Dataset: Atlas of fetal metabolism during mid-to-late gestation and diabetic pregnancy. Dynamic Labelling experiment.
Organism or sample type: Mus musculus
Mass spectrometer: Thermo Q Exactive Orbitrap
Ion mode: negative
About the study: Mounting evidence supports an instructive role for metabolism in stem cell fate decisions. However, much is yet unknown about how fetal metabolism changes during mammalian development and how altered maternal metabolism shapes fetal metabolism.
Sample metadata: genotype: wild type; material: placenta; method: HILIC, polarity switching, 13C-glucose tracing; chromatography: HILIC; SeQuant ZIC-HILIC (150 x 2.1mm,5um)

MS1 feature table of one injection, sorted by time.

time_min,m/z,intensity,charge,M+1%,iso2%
7.66,368.0361,1.2e5,-,-,-
7.66,655.1031,9.5e4,-,-,-
7.66,145.0493,9.4e4,-,-,-
7.66,599.1639,9.4e4,-,-,-
7.66,390.0324,8.9e4,-,-,-
7.66,497.1464,8.3e4,-,-,-
7.66,99.0437,7.4e4,-,-,-
7.66,701.2001,2.8e4,-,-,-
7.66,396.0526,2.6e4,-,-,-
7.72,144.0651,2.2e5,-,-,-
7.72,242.9959,1.9e5,-,-,-
7.72,377.0006,1.7e5,-,-,-
7.72,170.0444,1.6e5,-,-,-
7.72,321.1292,1.2e5,-,-,-
7.72,272.0882,9.3e4,-,-,-
7.72,328.0575,8.9e4,-,-,-
7.72,313.0029,7.1e4,-,-,-
7.72,971.1481,6.7e4,-,-,-
7.72,302.0981,6.4e4,-,-,-
7.72,303.0316,5.2e4,-,-,-
7.72,208.0191,4.3e4,-,-,-
7.72,152.0006,4.0e4,-,-,-
7.77,383.0823,1.8e5,-,-,-
7.77,264.1081,1.3e5,-,-,-
7.77,418.1014,1.2e5,-,-,-
7.77,335.0739,1.1e5,-,-,-
7.77,468.0094,1.1e5,-,-,-
7.77,337.0617,1.0e5,-,-,-
7.77,357.1326,1.0e5,-,-,-
7.77,469.0878,1.0e5,-,-,-
7.77,293.0976,9.1e4,-,-,-
7.77,364.0361,7.3e4,-,-,-
7.77,221.0759,6.5e4,-,-,-
7.77,250.0188,4.8e4,-,-,-
7.77,331.0537,4.7e4,-,-,-
7.77,253.0490,4.4e4,-,-,-
7.77,100.0390,4.0e4,-,-,-
7.77,410.0144,3.6e4,-,-,-
7.77,223.0273,3.2e4,-,-,-
7.77,295.0925,3.2e4,-,-,-
7.77,126.0546,2.9e4,-,-,-
7.77,187.0429,2.8e4,-,-,-
7.77,467.0129,2.5e4,-,-,-
7.77,277.1836,2.0e4,-,-,-
7.82,280.0195,1.9e5,-,-,-
7.82,147.0417,1.8e5,-,-,-
7.82,633.1415,1.5e5,1,30,-
7.82,493.1268,1.4e5,-,-,-
7.82,281.9835,1.2e5,-,-,-
7.82,488.1602,9.9e4,-,-,-
7.82,332.0779,8.4e4,-,-,-
7.82,105.0647,7.7e4,-,-,-
7.82,506.0426,7.6e4,-,-,-
7.82,428.0657,7.4e4,-,-,-
7.82,200.0551,7.3e4,-,-,-
7.82,150.0329,7.3e4,-,-,-
7.82,461.1142,6.7e4,-,-,-
7.82,561.1289,5.8e4,-,-,-
7.82,326.9057,5.0e4,-,-,-
7.82,117.0372,4.7e4,-,-,-
7.82,257.0770,4.4e4,-,-,-
7.82,327.1004,3.8e4,-,-,-
7.82,656.1815,3.8e4,-,-,-
7.82,225.0982,3.7e4,-,-,-
7.82,602.1305,3.3e4,-,-,-
7.82,176.0551,3.3e4,-,-,-
7.82,503.1669,2.8e4,-,-,-
7.82,268.0490,2.6e4,-,-,-
7.82,371.9730,2.3e4,-,-,-
7.88,247.0925,2.1e5,-,-,-
7.88,453.0989,1.4e5,-,-,-
7.88,264.9332,1.3e5,-,-,-
7.88,523.0953,1.1e5,-,-,-
7.88,222.9768,9.7e4,-,-,-
7.88,348.0218,8.9e4,-,-,-
7.88,524.1032,6.9e4,-,-,-
7.88,628.1747,6.3e4,-,-,-
7.88,136.9900,6.2e4,-,-,-
7.88,167.0160,5.4e4,-,-,-
7.88,529.1160,4.5e4,-,-,-
7.88,610.1750,3.2e4,-,-,-
7.93,469.1245,1.5e5,-,-,-
7.93,236.0295,7.6e4,-,-,-
7.93,390.9801,7.3e4,-,-,-
7.93,294.9923,6.4e4,-,-,-
7.93,140.0105,6.4e4,-,-,-
7.93,152.9943,5.3e4,-,-,-
7.93,217.0149,3.1e4,-,-,-
7.98,397.1134,1.3e5,-,-,-
7.98,369.0666,1.1e5,-,-,-
7.98,132.0228,8.8e4,-,-,-
7.98,410.0972,6.9e4,-,-,-
7.98,425.1356,3.8e4,-,-,-
7.98,451.0846,3.5e4,-,-,-
7.98,127.9976,2.3e4,-,-,-
8.03,139.0499,1.9e5,-,-,-
8.03,213.0505,1.8e5,-,-,-
8.03,71.0124,1.5e5,-,-,-
8.03,186.0498,1.4e5,-,-,-
8.03,474.1447,1.3e5,1,39,-
